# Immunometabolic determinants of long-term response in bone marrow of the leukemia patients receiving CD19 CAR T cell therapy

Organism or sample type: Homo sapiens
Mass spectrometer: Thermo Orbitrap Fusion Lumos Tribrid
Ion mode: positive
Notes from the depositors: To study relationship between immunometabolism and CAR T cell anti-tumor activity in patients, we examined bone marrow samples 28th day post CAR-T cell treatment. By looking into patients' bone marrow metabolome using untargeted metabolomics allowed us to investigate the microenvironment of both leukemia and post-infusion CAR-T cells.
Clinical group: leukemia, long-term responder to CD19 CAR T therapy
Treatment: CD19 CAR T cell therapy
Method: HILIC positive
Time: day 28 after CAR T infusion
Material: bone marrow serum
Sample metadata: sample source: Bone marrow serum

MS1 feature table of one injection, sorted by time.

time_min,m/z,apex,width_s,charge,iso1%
6.78,300.1556,7.1e5,3,-,-
6.78,322.1374,6.5e5,4,1,10
6.78,84.9114,4.1e5,2,-,-
6.78,203.0815,3.1e5,7,-,-
6.78,359.1245,3.1e5,7,-,-
6.78,162.9070,2.5e5,8,-,-
6.78,111.0165,2.4e5,7,-,-
6.78,301.0614,2.3e5,3,-,-
6.78,180.9785,1.5e5,9,-,-
6.79,124.0869,5.7e5,4,-,-
6.79,98.0713,5.2e5,8,-,-
6.79,75.0553,4.9e5,6,-,-
6.79,98.0964,4.7e5,3,-,-
6.79,218.0925,3.9e5,7,-,-
6.79,291.2532,2.9e5,43,1,17
6.79,139.9879,2.6e5,9,-,-
6.79,158.0125,2.2e5,8,-,-
6.80,74.0964,1.4e6,8,-,-
6.80,140.0019,1.4e6,10,1,5
6.80,181.0285,9.3e5,10,-,-
6.80,125.1073,9.2e5,8,-,-
6.80,252.0197,7.9e5,38,-,-
6.80,501.1341,7.0e5,2,1,23
6.80,121.0841,6.7e5,3,-,-
6.80,588.2647,6.2e5,3,1,30
6.80,122.0811,6.1e5,7,-,-
6.80,163.0536,5.8e5,6,-,-
6.80,399.2506,4.7e5,43,-,-
6.80,210.9931,4.6e5,9,-,-
6.80,112.0618,4.0e5,6,-,-
6.80,157.9746,3.3e5,11,-,-
6.80,308.2797,2.7e5,41,-,-
6.80,91.0502,2.6e5,6,-,-
6.80,72.0807,2.1e5,5,-,-
6.80,113.0822,1.9e5,9,-,-
6.80,186.9933,1.7e5,6,-,-
6.80,269.0995,1.5e5,41,-,-
6.81,199.0012,1.4e6,10,1,7
6.81,296.0701,1.4e6,6,1,15
6.81,263.1279,1.2e6,2,-,-
6.81,439.1598,1.1e6,5,1,28
6.81,88.0757,6.2e5,4,-,-
6.81,472.1018,4.9e5,6,-,-
6.81,421.1493,4.6e5,5,1,22
6.81,112.0869,3.0e5,6,-,-
6.81,235.1331,2.6e5,2,-,-
6.81,70.0651,2.5e5,4,-,-
6.81,99.0553,1.8e5,9,-,-
6.81,682.3787,1.8e5,3,-,-
6.81,128.0818,1.8e5,6,-,-
6.81,280.1543,1.7e5,4,-,-
6.81,225.2075,1.7e5,11,-,-
6.81,527.0483,1.7e5,3,-,-
6.81,554.9052,1.5e5,8,-,-
6.82,281.1383,9.3e5,3,1,17
6.82,517.1076,8.2e5,2,-,-
6.82,237.0871,3.0e5,2,-,-
6.82,100.0869,2.0e5,8,-,-
6.82,116.0819,1.6e5,6,-,-
6.84,533.0819,1.2e6,2,-,-
6.84,208.0136,1.1e6,3,-,-
6.84,94.9296,1.1e6,8,-,-
6.84,114.8929,1.1e6,10,-,-
6.84,329.2090,7.8e5,4,-,-
6.84,189.0523,7.3e5,2,-,-
6.84,294.9296,7.2e5,3,-,-
6.84,126.1365,7.1e5,27,-,-
6.84,182.8883,6.8e5,2,-,-
6.84,232.8110,6.5e5,3,-,-
6.84,243.0015,5.9e5,2,-,-
6.84,81.0447,5.3e5,20,-,-
6.84,158.0403,4.6e5,2,-,-
6.84,80.1310,4.5e5,8,-,-
6.84,424.2826,4.4e5,5,-,-
6.84,164.9463,4.3e5,9,-,-
6.84,332.0895,4.2e5,2,-,-
6.84,241.9981,4.1e5,2,-,-
6.84,277.1046,3.5e5,3,-,-
6.84,437.2066,3.3e5,9,-,-
6.84,373.2348,3.0e5,13,-,-
6.84,330.7880,2.4e5,8,-,-
6.84,116.8909,2.4e5,8,-,-
6.84,89.0597,2.3e5,37,-,-
6.84,210.0114,2.2e5,2,-,-
6.84,276.9845,2.1e5,2,-,-
6.84,357.2400,2.1e5,4,-,-
6.84,375.0984,1.7e5,4,-,-
6.84,178.8735,9.0e5,9,-,-
6.84,290.8839,8.0e5,7,-,-
6.84,210.8727,3.3e5,6,-,-
6.84,312.8450,2.9e5,6,-,-
6.84,192.9065,2.7e5,7,-,-
6.84,288.8893,1.7e5,6,-,-
6.85,136.9330,9.6e5,4,-,-
6.85,610.8510,4.7e5,6,-,-
6.85,406.8269,4.2e5,6,-,-
6.85,238.9193,3.1e5,4,-,-
6.85,408.8249,2.7e5,6,-,-
6.85,470.8059,2.6e5,6,-,-
6.86,318.8787,8.5e5,4,-,-
6.86,320.8772,2.7e5,4,-,-
6.86,77.9263,1.7e5,5,-,-
6.87,140.9363,1.3e6,5,-,-
6.87,362.9049,7.9e5,5,-,-
6.87,178.2905,5.5e5,6,-,-
6.87,264.9279,4.1e5,6,-,-
6.87,236.9012,3.8e5,4,-,-
6.87,190.9119,3.3e5,6,-,-
6.88,310.8475,1.3e6,6,-,-
6.88,178.2876,1.2e6,3,-,-
6.88,630.8221,1.1e6,4,-,-
6.88,504.8036,5.2e5,6,-,-
6.88,83.2228,5.1e5,5,-,-
6.88,334.8685,4.8e5,3,-,-
6.88,220.9017,4.6e5,4,-,-
6.88,728.7973,4.4e5,3,-,-
6.88,83.2244,4.3e5,4,-,-
6.88,273.1365,4.2e5,8,-,-
6.88,386.8658,3.0e5,5,-,-
6.88,460.8819,2.8e5,4,-,-
6.88,364.9031,2.5e5,5,-,-
6.88,514.8325,2.5e5,2,-,-
6.88,164.9350,2.4e5,5,-,-
6.88,604.7791,2.2e5,5,-,-
6.88,83.7225,2.2e5,3,-,-
6.88,192.9664,1.7e5,5,-,-
6.89,79.9897,3.9e5,7,-,-
6.89,168.9488,3.4e5,6,-,-
6.89,602.7810,3.2e5,5,-,-
6.89,122.9245,2.9e5,4,-,-
6.89,292.8818,2.7e5,5,-,-
6.89,96.9257,2.6e5,6,-,-
6.89,139.9146,2.3e5,16,-,-
6.89,83.7237,2.1e5,4,-,-
6.89,206.9821,1.7e5,7,-,-
6.91,612.8499,2.2e5,5,-,-
6.92,118.0862,8.9e5,2,-,-
6.92,220.9415,8.5e5,5,-,-
6.92,392.9064,6.5e5,8,-,-
6.92,312.9023,6.0e5,3,-,-
6.92,219.9468,2.5e5,4,-,-
6.92,314.8983,2.5e5,4,-,-
6.92,374.8268,2.5e5,6,-,-
6.92,233.9932,1.9e5,3,-,-
6.92,410.8789,1.9e5,2,-,-
6.92,234.8092,1.6e5,13,-,-
6.92,261.0737,1.6e5,8,-,-
6.93,186.1125,4.3e5,3,-,-
6.93,316.0946,3.3e5,6,1,20
6.93,343.2243,3.2e5,7,1,26
6.93,196.9524,1.7e5,8,-,-
6.93,274.9098,1.7e5,4,-,-
6.94,233.0789,9.5e5,13,1,10
6.94,300.9465,3.1e5,4,-,-
6.94,120.9662,2.0e5,11,-,-
6.94,237.9878,1.7e5,3,-,-
6.94,292.8759,1.6e5,5,-,-
6.95,323.9471,3.4e5,4,-,-
6.95,100.0869,2.2e5,10,-,-
6.95,357.2401,1.6e5,5,-,-
6.96,140.0018,9.2e5,3,-,-
6.98,125.1073,7.2e5,5,-,-
6.98,104.0528,4.0e5,5,-,-
6.98,307.9734,1.8e5,4,-,-
6.99,133.0318,1.8e6,5,1,6
6.99,102.0372,1.2e6,4,-,-
6.99,209.9962,8.2e5,4,1,5
6.99,89.0345,5.1e5,9,-,-
6.99,194.8548,4.2e5,13,-,-
6.99,100.0756,2.2e5,12,-,-
6.99,258.1701,1.9e5,6,-,-
6.99,194.0222,1.9e5,5,-,-
6.99,102.0549,1.6e5,9,-,-
7.00,148.0427,2.2e5,5,-,-
7.00,111.0916,1.8e5,8,-,-
7.01,146.0812,1.5e6,5,1,7
7.01,247.1664,4.9e5,18,1,13
7.01,265.1770,2.5e5,18,-,-
7.01,606.3482,2.1e5,7,1,37
7.02,74.0964,1.2e6,6,-,-
7.02,150.0774,7.0e5,3,-,-
7.03,179.0791,1.8e6,4,1,7
7.03,160.9013,4.9e5,11,-,-
7.03,682.3790,2.5e5,9,-,-
7.03,198.0695,1.9e5,5,-,-
7.03,215.1503,1.8e5,5,-,-
7.04,83.0603,9.1e5,8,-,-
7.04,118.1226,4.4e5,9,-,-
7.04,88.0756,4.3e5,16,-,-
7.04,139.9878,3.1e5,9,-,-
7.04,144.9820,2.8e5,21,-,-
7.04,158.0941,2.6e5,4,-,-
7.04,125.0821,2.4e5,8,-,-
7.04,202.9693,2.0e5,13,-,-
7.04,377.1660,1.9e5,20,1,35
7.04,107.0895,1.6e5,9,-,-
7.05,74.0962,1.5e6,7,-,-
7.05,125.1072,8.7e5,6,-,-
7.05,124.0869,6.4e5,8,1,10
7.05,104.1068,4.5e5,11,-,-
7.05,399.2503,3.4e5,20,1,26
7.05,97.0759,3.3e5,16,-,-
7.05,216.8366,1.6e5,13,-,-
7.06,104.9922,3.5e5,6,-,-
7.06,291.2529,2.5e5,20,-,-
7.06,166.0861,1.8e5,20,-,-
7.07,199.0011,1.5e6,18,-,-
7.07,181.0283,8.9e5,19,1,8
7.07,157.9744,3.6e5,18,-,-
7.07,158.0123,2.1e5,19,-,-
7.07,128.0817,1.6e5,14,-,-
7.08,116.0816,1.1e6,5,1,7
7.08,99.0551,7.8e5,4,1,6
7.08,139.1228,2.9e5,17,-,-
7.08,187.1440,2.0e5,9,-,-
7.08,308.2794,1.9e5,19,-,-
7.09,532.2508,4.6e5,15,1,45
7.09,104.9920,3.7e5,8,-,-
7.09,221.9562,2.5e5,7,-,-
7.10,124.0866,6.1e5,4,-,-
7.10,118.1224,4.5e5,9,-,-
7.10,421.1482,1.9e5,3,-,-
7.10,120.0806,1.7e5,18,-,-
7.11,83.0601,9.7e5,6,1,6
7.11,217.1043,6.6e5,12,-,-
7.11,200.9966,6.1e5,18,-,-
7.11,183.0051,3.3e5,4,-,-
7.11,144.9272,2.1e5,9,-,-
7.11,180.9782,2.0e5,11,-,-
7.11,158.1537,1.7e5,17,-,-
7.12,195.1225,1.2e6,23,-,-
7.12,205.1203,1.0e6,5,-,-
7.12,144.1015,7.9e5,4,-,-
7.12,167.0310,5.1e5,4,-,-
7.12,205.9820,4.1e5,9,-,-
7.12,145.0492,3.9e5,4,-,-
7.12,278.1384,3.6e5,19,-,-
7.12,171.1490,2.0e5,20,-,-
7.12,126.0912,1.9e5,22,-,-
7.13,125.1071,8.9e5,7,-,-
7.13,178.2872,2.3e5,3,-,-
7.14,130.1589,3.6e5,22,-,-
7.14,139.9876,3.4e5,9,-,-
7.14,96.9216,2.8e5,12,-,-
7.14,554.9043,2.7e5,14,-,-
7.14,178.8807,2.2e5,11,-,-
7.14,202.2165,1.9e5,19,-,-
7.14,220.1331,1.8e5,15,-,-
7.14,305.2684,1.7e5,15,-,-
7.14,162.0134,1.7e5,2,-,-
7.14,177.9871,1.7e5,3,-,-
7.15,124.0868,5.9e5,5,-,-
7.15,210.9928,2.3e5,18,-,-
7.15,149.0959,2.1e5,17,-,-
7.16,388.1279,5.3e5,4,1,17
7.16,176.1279,4.0e5,3,-,-
7.16,252.0194,3.7e5,16,-,-
7.16,397.3097,2.9e5,3,-,-
7.16,96.0555,1.7e5,5,-,-
7.16,468.0842,1.7e5,5,-,-
7.17,122.0810,8.9e5,6,1,6
7.17,215.1387,6.8e5,14,1,12
7.17,269.0698,6.2e5,5,-,-
7.17,410.1099,4.2e5,3,1,20
7.17,239.1488,3.0e5,20,-,-
7.17,294.1336,1.9e5,18,-,-
7.17,168.1129,1.7e5,5,-,-
7.17,352.3054,1.6e5,19,-,-
7.18,83.0603,8.3e5,5,-,-
7.18,112.0867,6.5e5,2,-,-
7.18,225.2072,5.2e5,15,-,-
7.18,130.0860,3.5e5,3,-,-
7.18,86.0599,1.6e5,6,-,-
7.19,80.1309,1.8e6,2,-,-
7.19,91.0501,5.9e5,5,-,-
7.19,241.1545,3.6e5,15,-,-
7.19,537.8780,3.6e5,13,-,-
7.19,194.1173,3.1e5,14,-,-
7.19,106.0862,1.5e6,4,-,-
7.19,236.1839,8.9e5,69,-,-
7.19,151.0964,6.5e5,26,-,-
7.19,279.0930,6.3e5,15,1,20
7.19,190.0084,3.3e5,8,-,-
7.19,174.1237,2.1e5,5,-,-
7.20,95.0603,9.5e5,4,-,-
7.20,279.0385,4.3e5,8,-,-
7.20,74.0236,4.1e5,4,-,-
7.20,234.0271,1.9e5,4,-,-
7.20,220.1080,1.6e5,8,-,-
7.21,79.1246,5.4e5,2,-,-
7.21,130.0862,4.7e5,3,-,-
7.22,140.0017,1.5e6,16,-,-
7.22,242.0773,5.4e5,4,-,-
7.22,200.0230,4.2e5,19,-,-
7.22,307.1854,3.2e5,2,-,-
7.22,218.0425,2.0e5,6,-,-
7.22,218.0923,1.8e5,5,-,-
7.23,196.0231,6.2e5,3,-,-
7.23,186.1124,2.7e5,4,-,-
7.23,162.0760,2.4e5,5,-,-
7.23,495.1257,2.0e5,2,-,-
7.23,244.0727,1.9e5,4,-,-
7.24,151.1440,1.7e6,2,-,-
7.24,479.1518,1.6e6,3,1,23
7.24,79.1247,1.3e6,3,-,-
7.24,474.1963,9.1e5,3,1,28
7.24,501.1338,7.4e5,2,-,-
7.24,127.1334,4.2e5,4,-,-
7.24,162.9068,4.2e5,9,-,-
7.24,114.0774,3.6e5,3,-,-
7.24,81.1279,3.1e5,3,-,-
7.24,83.0682,3.0e5,3,-,-
7.24,329.1673,2.8e5,3,-,-
7.24,115.0614,2.5e5,3,-,-
7.24,263.1280,2.4e5,3,-,-
7.24,523.1154,2.1e5,2,-,-
7.24,255.0976,1.8e5,2,-,-
7.24,281.1382,1.8e5,2,-,-
7.24,82.9448,1.7e5,6,-,-
7.25,187.1440,3.1e5,2,-,-
7.25,357.2787,1.9e5,2,-,-
7.26,182.0812,1.0e6,3,-,-
7.26,313.2349,3.3e5,2,-,-
7.26,136.0756,2.2e5,4,-,-
7.27,226.0452,1.7e6,3,-,-
7.27,333.1003,1.7e6,2,-,-
7.27,307.1459,1.7e6,2,-,-
7.27,308.0485,5.2e5,2,-,-
7.27,226.9880,4.9e5,2,-,-
7.27,133.9825,3.6e5,3,-,-
7.28,292.9600,1.2e6,3,-,-
7.28,284.9723,1.0e6,2,-,-
7.28,471.1515,8.5e5,2,-,-
7.28,390.0515,6.9e5,3,-,-
7.28,297.9888,3.9e5,2,-,-
7.29,244.9541,1.3e6,12,-,-
7.29,366.0370,7.9e5,2,-,-
7.29,141.9988,5.7e5,3,-,-
7.29,80.1296,4.6e5,5,-,-
7.30,381.0119,6.5e5,8,-,-
7.31,652.0528,1.5e6,3,-,-
7.31,763.0214,9.8e5,5,-,-
7.31,322.9703,6.6e5,4,-,-
7.32,104.9868,1.2e6,5,-,-
7.32,350.9690,9.3e5,4,-,-
7.32,761.5174,6.3e5,5,-,-
7.32,273.8023,6.2e5,2,-,-
7.33,106.9965,1.5e6,8,-,-
7.33,269.9931,7.9e5,7,-,-
7.33,217.0062,6.2e5,4,-,-
7.34,638.0129,1.5e6,6,-,-
7.34,418.9893,7.6e5,6,-,-
7.34,500.9928,5.7e5,5,-,-
7.35,720.0149,1.3e6,5,2,67
7.35,108.2505,8.2e5,7,-,-
7.35,257.1628,8.0e5,9,-,-
7.35,108.2525,7.2e5,7,-,-
7.35,75.4458,4.8e5,4,-,-
7.37,87.7497,8.2e5,7,-,-
7.37,87.7513,7.7e5,5,-,-
7.38,126.0219,1.7e6,3,-,-
7.38,283.0141,8.6e5,7,-,-
7.38,128.7520,5.0e5,4,-,-
7.39,165.0134,1.5e6,4,-,-
7.40,133.9825,8.2e5,5,-,-
7.40,116.9923,6.2e5,4,-,-
7.41,297.9888,9.9e5,6,-,-
7.41,162.0139,3.5e5,2,-,-
7.42,326.0563,6.3e5,5,-,-
7.42,580.1154,5.9e5,5,-,-
7.42,488.0467,3.5e5,3,-,-
7.42,162.0761,3.1e5,31,-,-
7.42,201.0111,2.6e5,5,-,-
7.43,556.9954,8.5e5,4,-,-
7.43,498.1124,8.3e5,6,-,-
7.43,366.9754,6.6e5,5,-,-
7.43,490.9634,5.8e5,3,-,-
7.43,406.0439,4.5e5,5,-,-
7.43,242.0375,4.4e5,5,-,-
7.43,335.1098,3.6e5,5,-,-
7.43,538.9685,3.0e5,3,-,-
7.43,326.9574,3.0e5,5,-,-
7.43,171.1035,2.7e5,6,-,-
7.44,116.0706,1.3e6,14,-,-
7.44,408.9603,5.1e5,5,-,-
7.44,456.9657,5.0e5,3,-,-
7.44,638.9989,4.6e5,3,-,-
7.44,448.9786,4.0e5,6,-,-
7.44,246.9510,3.8e5,5,-,-
7.44,127.1399,2.5e5,11,-,-
7.44,98.0576,2.3e5,5,-,-
7.44,572.9665,2.2e5,2,-,-
7.45,502.0260,1.7e6,3,1,15
7.45,284.9724,1.5e6,5,-,-
7.45,292.9599,1.0e6,5,-,-
7.45,584.0290,8.7e5,3,-,-
7.45,374.9627,8.5e5,4,-,-
7.45,128.9535,8.3e5,5,-,-
7.45,195.9957,6.9e5,3,-,-
7.45,226.9881,5.2e5,5,-,-
